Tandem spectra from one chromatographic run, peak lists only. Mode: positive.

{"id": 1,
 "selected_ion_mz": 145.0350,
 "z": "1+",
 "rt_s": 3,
 "x": [84.9597,97.0078,104.0081,121.9661,122.0191,126.9554],
 "rel": [0.132,0.062,0.040,0.126,1.000,0.032]}

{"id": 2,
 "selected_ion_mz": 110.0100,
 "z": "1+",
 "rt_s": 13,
 "x": [68.9824,82.0138,83.0604,86.9927,87.9932,100.0242,101.0249,105.0031,106.0038],
 "rel": [0.373,0.218,0.035,0.661,0.049,0.677,0.051,1.000,0.083]}

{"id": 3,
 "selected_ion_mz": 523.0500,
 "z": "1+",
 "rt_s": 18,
 "x": [126.0217,147.0766,148.0037,148.0601,273.0207,291.0158,398.0228],
 "rel": [0.031,0.083,1.000,0.135,0.138,0.128,0.056]}

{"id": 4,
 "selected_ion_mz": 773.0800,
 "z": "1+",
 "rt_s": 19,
 "x": [101.1371,120.8938,148.0038,225.1299,249.9546,273.0174,286.8817,398.0319,462.6506],
 "rel": [0.057,0.069,1.000,0.066,0.062,0.287,0.067,0.130,0.057]}

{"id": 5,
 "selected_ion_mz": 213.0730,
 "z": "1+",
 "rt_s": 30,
 "x": [70.0653,84.9596,86.0965,88.0756,112.1119,141.0005,166.0492,172.9521,195.0626,213.0734],
 "rel": [0.106,0.125,0.120,0.145,0.082,0.115,0.070,0.121,0.154,1.000]}

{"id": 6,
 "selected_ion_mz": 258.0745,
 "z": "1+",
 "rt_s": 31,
 "x": [104.1071,128.0016,140.0678,146.0122,155.9962,164.0227,174.0070,218.0700,226.1181,228.0539],
 "rel": [0.449,0.453,0.193,1.000,0.160,0.948,0.293,0.697,0.100,0.387]}

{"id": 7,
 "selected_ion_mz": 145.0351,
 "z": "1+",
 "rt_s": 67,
 "x": [84.9596,97.0075,102.9702,104.0083,121.9659,122.0190],
 "rel": [0.140,0.067,0.032,0.045,0.068,1.000]}

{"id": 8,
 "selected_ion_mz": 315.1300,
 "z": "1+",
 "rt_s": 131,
 "x": [102.0913,144.0467,181.9386,245.9404],
 "rel": [1.000,0.467,0.454,0.430]}

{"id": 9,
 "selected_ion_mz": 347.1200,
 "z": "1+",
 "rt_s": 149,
 "x": [136.0616,138.0542,164.0704,182.0816,208.0601,226.0864,268.0969,284.0907,301.1192,347.1184],
 "rel": [1.000,0.042,0.046,0.043,0.124,0.060,0.067,0.194,0.108,0.296]}

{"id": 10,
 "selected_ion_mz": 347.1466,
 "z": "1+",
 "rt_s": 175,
 "x": [136.0618,235.0717,347.1458],
 "rel": [0.479,0.068,1.000]}

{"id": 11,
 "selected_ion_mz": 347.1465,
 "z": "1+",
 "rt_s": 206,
 "x": [84.0100,136.0615,195.0092,347.1455],
 "rel": [0.034,0.230,0.035,1.000]}

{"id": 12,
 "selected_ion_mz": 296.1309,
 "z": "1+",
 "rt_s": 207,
 "x": [201.0450,232.9274,240.0685,241.0761,250.9380,277.0458,296.1303],
 "rel": [0.024,0.161,0.042,0.032,0.035,0.025,1.000]}

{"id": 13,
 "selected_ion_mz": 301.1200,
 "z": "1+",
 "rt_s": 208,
 "x": [121.1008,139.1114,227.0812,227.1185,240.0891,241.0964,245.1381,255.1123,256.1157,283.1056],
 "rel": [0.048,0.033,0.086,0.168,0.048,0.108,0.096,1.000,0.049,0.041]}

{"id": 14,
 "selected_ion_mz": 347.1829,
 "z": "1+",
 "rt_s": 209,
 "x": [136.0617,262.1124,305.8500,311.3608,347.1830],
 "rel": [0.433,0.073,0.076,0.076,1.000]}

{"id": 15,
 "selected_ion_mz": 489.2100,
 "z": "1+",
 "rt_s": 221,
 "x": [70.0759,86.0964,184.0730,227.0312,321.0946,389.1176],
 "rel": [0.505,1.000,0.708,0.592,0.967,0.561]}

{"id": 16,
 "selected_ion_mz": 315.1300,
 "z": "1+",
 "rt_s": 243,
 "x": [112.0764,121.9785,226.0735,229.0968,240.0888,241.0968,255.1129,266.0813,269.1281,283.1071],
 "rel": [0.051,0.053,0.214,0.237,0.107,0.979,0.715,0.061,0.307,1.000]}

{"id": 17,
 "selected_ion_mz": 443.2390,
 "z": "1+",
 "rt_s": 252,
 "x": [56.9726,101.0964,135.0566,229.0750,369.1950],
 "rel": [0.192,0.173,0.186,0.304,1.000]}

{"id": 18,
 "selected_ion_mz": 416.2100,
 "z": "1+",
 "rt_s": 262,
 "x": [51.0658,122.0578,141.0190,223.1153,308.6846,320.0850,416.2103],
 "rel": [0.085,0.119,0.095,0.113,0.126,0.132,1.000]}

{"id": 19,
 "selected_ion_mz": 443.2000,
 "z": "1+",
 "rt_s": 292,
 "x": [80.0080,106.9210,128.1721,299.1611,316.2805,339.0781,443.2025],
 "rel": [0.054,0.043,0.042,0.105,0.050,0.050,1.000]}

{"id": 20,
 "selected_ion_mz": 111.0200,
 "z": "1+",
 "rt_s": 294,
 "x": [70.9420,70.9581,77.9989,87.0040,88.0042,88.9523,89.0018,96.0093,97.0094,98.0070],
 "rel": [0.502,0.068,0.095,0.476,1.000,0.174,0.236,0.062,0.436,0.116]}

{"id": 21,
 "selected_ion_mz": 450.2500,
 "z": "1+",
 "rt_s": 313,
 "x": [72.8910,184.0735,269.0963,321.1693,392.1701,415.5010,450.2523],
 "rel": [0.040,0.056,0.052,0.061,0.049,0.048,1.000]}

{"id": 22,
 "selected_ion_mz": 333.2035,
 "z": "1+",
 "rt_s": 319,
 "x": [67.0544,71.0855,81.0697,91.0544,93.0698,131.0847,133.1010,189.1280,331.0674,333.2028],
 "rel": [0.064,0.090,0.066,0.083,0.102,0.074,0.073,0.087,0.079,1.000]}

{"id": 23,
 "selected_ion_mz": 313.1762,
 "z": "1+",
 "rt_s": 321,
 "x": [56.9826,62.0320,106.1369,174.9002,192.9107,220.9070,248.8998,266.9092,274.0200,313.1771],
 "rel": [0.041,0.040,0.047,0.050,0.071,0.052,0.322,0.101,0.056,1.000]}

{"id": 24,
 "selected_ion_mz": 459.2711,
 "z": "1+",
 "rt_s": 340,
 "x": [65.9537,86.0955,119.0853,184.0731,189.7751,213.0290,342.0877,396.9220,459.2714],
 "rel": [0.026,0.020,0.045,0.134,0.028,0.028,0.030,0.027,1.000]}

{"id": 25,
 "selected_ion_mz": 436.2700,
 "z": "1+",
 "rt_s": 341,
 "x": [50.9779,184.0732,299.8204,436.2747],
 "rel": [0.050,0.286,0.067,1.000]}

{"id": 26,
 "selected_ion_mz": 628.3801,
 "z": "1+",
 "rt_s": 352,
 "x": [86.0965,92.0125,184.0732,203.1271,358.1257,461.2098,470.4037,558.2081],
 "rel": [0.126,0.057,1.000,0.058,0.279,0.061,0.062,0.059]}

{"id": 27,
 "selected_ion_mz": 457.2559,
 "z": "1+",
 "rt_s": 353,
 "x": [53.0630,86.0964,184.0736,199.0572,457.2564],
 "rel": [0.027,0.047,0.233,0.081,1.000]}

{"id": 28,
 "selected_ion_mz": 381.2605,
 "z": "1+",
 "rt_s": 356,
 "x": [50.9158,184.0732,202.9454,209.1147,221.2074,259.2255,268.8231,280.1578,381.2604],
 "rel": [0.007,0.033,0.010,0.010,0.010,0.009,0.010,0.008,1.000]}

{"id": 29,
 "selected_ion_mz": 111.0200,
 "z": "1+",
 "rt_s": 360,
 "x": [70.9420,70.9580,77.9989,78.9990,87.0040,88.0042,88.9523,89.0019,97.0094,98.0071],
 "rel": [0.266,0.035,0.096,0.046,0.595,1.000,0.107,0.180,0.335,0.083]}

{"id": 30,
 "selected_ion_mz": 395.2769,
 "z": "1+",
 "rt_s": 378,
 "x": [86.0964,184.0726,185.9827,395.2749],
 "rel": [0.086,0.093,0.041,1.000]}

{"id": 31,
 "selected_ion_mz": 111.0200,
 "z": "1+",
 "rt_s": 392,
 "x": [70.9420,77.9989,78.9990,87.0041,88.0042,88.9525,89.0020,96.0093,97.0095,98.0070],
 "rel": [0.150,0.092,0.048,0.454,1.000,0.048,0.241,0.043,0.433,0.071]}

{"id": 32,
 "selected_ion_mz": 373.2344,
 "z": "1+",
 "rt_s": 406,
 "x": [73.0466,84.9515,86.0964,91.0573,102.9417,219.1815,237.0429,287.0060,293.8534,373.2345],
 "rel": [0.046,0.021,0.041,0.130,0.022,0.029,0.027,0.031,0.028,1.000]}

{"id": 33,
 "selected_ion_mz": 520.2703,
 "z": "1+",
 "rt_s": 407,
 "x": [136.9308,154.9413,172.9520,184.0734,192.9572,210.9677,228.9790,459.2185,477.2284,478.2323],
 "rel": [0.227,0.497,0.305,0.223,0.133,0.486,0.294,0.227,1.000,0.161]}

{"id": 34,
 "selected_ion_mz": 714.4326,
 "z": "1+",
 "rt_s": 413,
 "x": [86.0964,104.1068,146.9815,184.0730,531.3669,655.3500],
 "rel": [0.393,0.037,0.117,1.000,0.140,0.043]}

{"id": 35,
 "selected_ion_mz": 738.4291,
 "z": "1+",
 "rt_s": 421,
 "x": [86.0965,146.9819,184.0731,555.3632],
 "rel": [0.295,0.104,1.000,0.084]}

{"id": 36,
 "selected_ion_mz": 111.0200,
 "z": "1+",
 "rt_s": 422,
 "x": [70.9420,77.9988,78.9989,87.0040,88.0042,89.0019,97.0094,98.0071],
 "rel": [0.057,0.053,0.032,0.323,1.000,0.223,0.380,0.081]}

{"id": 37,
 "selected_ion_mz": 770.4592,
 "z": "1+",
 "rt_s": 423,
 "x": [86.0964,124.9996,146.9809,184.0731,587.3912],
 "rel": [0.442,0.046,0.089,1.000,0.148]}

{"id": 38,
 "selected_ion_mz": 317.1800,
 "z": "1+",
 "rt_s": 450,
 "x": [56.9652,271.9438,317.1777],
 "rel": [0.039,0.039,1.000]}

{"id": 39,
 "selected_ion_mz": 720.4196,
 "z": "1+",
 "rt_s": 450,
 "x": [86.0965,95.0857,124.9996,146.9817,184.0731,185.0767,303.1464,490.5364,537.3570,584.1315],
 "rel": [0.568,0.041,0.065,0.343,1.000,0.039,0.032,0.034,0.285,0.039]}

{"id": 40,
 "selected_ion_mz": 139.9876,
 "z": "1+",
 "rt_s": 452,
 "x": [57.9352,74.0965,98.9611,116.9717,139.9875],
 "rel": [0.163,0.062,0.090,1.000,0.046]}

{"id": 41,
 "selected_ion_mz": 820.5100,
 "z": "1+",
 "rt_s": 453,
 "x": [86.0963,104.1069,146.9814,184.0732,185.0767],
 "rel": [0.238,0.036,0.040,1.000,0.106]}

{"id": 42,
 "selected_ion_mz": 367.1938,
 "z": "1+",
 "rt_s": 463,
 "x": [56.9652,71.9521,110.9748,123.0113,173.0802,209.0479,222.9840,237.0805,249.0810,367.1943],
 "rel": [0.129,0.041,0.010,0.017,0.009,0.045,0.012,0.014,0.018,1.000]}

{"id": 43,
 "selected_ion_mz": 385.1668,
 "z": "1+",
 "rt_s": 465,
 "x": [131.0003,140.9844,157.0154,170.9946,174.9897,185.0101,189.0054,211.0267,215.0193,385.1661],
 "rel": [0.170,0.375,0.191,0.239,0.405,0.188,0.903,0.231,0.136,1.000]}

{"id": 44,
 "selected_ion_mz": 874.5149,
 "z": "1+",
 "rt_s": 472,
 "x": [71.0732,86.0964,124.9995,146.9814,184.0731,185.0773,691.4543],
 "rel": [0.040,0.499,0.069,0.107,1.000,0.048,0.055]}

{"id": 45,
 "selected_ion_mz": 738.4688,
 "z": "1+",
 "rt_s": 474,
 "x": [86.0964,124.9996,146.9815,184.0731,555.4012],
 "rel": [0.235,0.058,0.152,1.000,0.109]}

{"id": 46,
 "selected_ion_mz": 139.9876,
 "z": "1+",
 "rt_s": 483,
 "x": [57.9352,74.0966,98.9611,116.9717,139.9875],
 "rel": [0.157,0.045,0.098,1.000,0.050]}

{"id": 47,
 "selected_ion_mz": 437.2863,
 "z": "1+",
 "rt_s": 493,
 "x": [173.0102,174.9897,184.0733,189.0053,313.1660,331.1770,332.1797,333.1736,349.1886,437.2856],
 "rel": [0.126,0.114,0.129,0.126,0.099,0.355,0.135,0.122,0.091,1.000]}

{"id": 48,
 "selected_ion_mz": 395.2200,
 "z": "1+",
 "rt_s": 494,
 "x": [116.9717,116.9841,158.9948,173.0103,174.9896,177.0054,189.0052,313.1666,331.1771,349.1882],
 "rel": [0.395,0.284,0.462,0.650,0.721,0.330,0.854,0.433,1.000,0.418]}

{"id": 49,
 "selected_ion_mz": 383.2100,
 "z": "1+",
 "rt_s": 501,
 "x": [172.9901,176.9849,184.0731,187.0059,191.0009,201.0215,205.0166,339.1628,341.1803,342.1815],
 "rel": [0.351,0.456,0.373,0.541,1.000,0.393,0.510,0.264,0.524,0.240]}

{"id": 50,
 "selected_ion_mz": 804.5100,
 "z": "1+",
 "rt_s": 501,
 "x": [81.0699,86.0964,124.9999,146.9814,184.0730,621.4460],
 "rel": [0.047,0.405,0.046,0.210,1.000,0.116]}

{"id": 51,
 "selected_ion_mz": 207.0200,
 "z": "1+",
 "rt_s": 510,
 "x": [115.9640,116.9717,133.9745,156.9899,165.1136,165.9912,184.0013],
 "rel": [1.000,0.037,0.243,0.043,0.031,0.072,0.111]}

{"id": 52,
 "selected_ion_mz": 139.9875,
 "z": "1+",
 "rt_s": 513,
 "x": [57.9352,74.0966,98.9612,116.9717,139.9877],
 "rel": [0.180,0.060,0.095,1.000,0.046]}

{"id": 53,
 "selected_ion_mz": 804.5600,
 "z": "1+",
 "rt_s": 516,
 "x": [86.0963,146.9813,184.0731,185.0770],
 "rel": [0.242,0.151,1.000,0.034]}

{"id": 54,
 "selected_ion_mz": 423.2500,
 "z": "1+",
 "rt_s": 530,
 "x": [116.9718,158.9947,173.0110,174.9897,177.0053,189.0052,203.0207,341.1972,359.2096,377.2195],
 "rel": [0.426,0.413,0.587,0.735,0.460,0.893,0.367,0.591,1.000,0.383]}

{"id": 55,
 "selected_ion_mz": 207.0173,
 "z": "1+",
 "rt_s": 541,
 "x": [115.9639,116.9715,133.9744,156.9905,165.1133,165.9907,184.0015],
 "rel": [1.000,0.036,0.241,0.034,0.066,0.076,0.118]}

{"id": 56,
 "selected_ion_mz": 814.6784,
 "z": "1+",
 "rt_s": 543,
 "x": [86.0965,184.0731,264.2676],
 "rel": [0.159,1.000,0.175]}

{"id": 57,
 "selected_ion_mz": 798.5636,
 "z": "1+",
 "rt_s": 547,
 "x": [86.0964,124.9997,184.0731,264.2683,265.2716],
 "rel": [0.132,0.063,1.000,0.178,0.088]}

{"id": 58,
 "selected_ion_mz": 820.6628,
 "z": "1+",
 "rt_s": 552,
 "x": [64.8886,86.0963,137.1200,146.9813,184.0732,185.0769,280.2587,465.0178,578.4458,605.1494],
 "rel": [0.038,0.201,0.041,0.047,1.000,0.180,0.037,0.040,0.039,0.043]}

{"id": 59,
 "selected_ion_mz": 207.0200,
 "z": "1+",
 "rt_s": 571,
 "x": [115.9639,116.9717,133.9744,165.1130,165.9904,184.0012],
 "rel": [1.000,0.036,0.277,0.083,0.075,0.102]}

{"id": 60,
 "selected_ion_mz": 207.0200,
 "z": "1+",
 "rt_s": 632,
 "x": [115.9639,133.9743,165.9905,184.0018],
 "rel": [1.000,0.266,0.081,0.111]}

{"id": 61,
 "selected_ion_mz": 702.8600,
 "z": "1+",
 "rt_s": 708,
 "x": [90.9765,158.9638,184.0730,226.9513,294.9386,362.9265],
 "rel": [0.692,0.631,0.235,1.000,0.080,0.102]}

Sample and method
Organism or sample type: Mus musculus
MS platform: Q Exactive
Preparation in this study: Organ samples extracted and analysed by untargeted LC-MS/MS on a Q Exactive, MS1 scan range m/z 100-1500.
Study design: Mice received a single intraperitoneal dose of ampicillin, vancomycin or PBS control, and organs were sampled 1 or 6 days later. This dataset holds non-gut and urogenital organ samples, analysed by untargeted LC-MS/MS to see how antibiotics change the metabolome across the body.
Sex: female
Material: heart
Data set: ABX 3D Mouse Plates 22-28
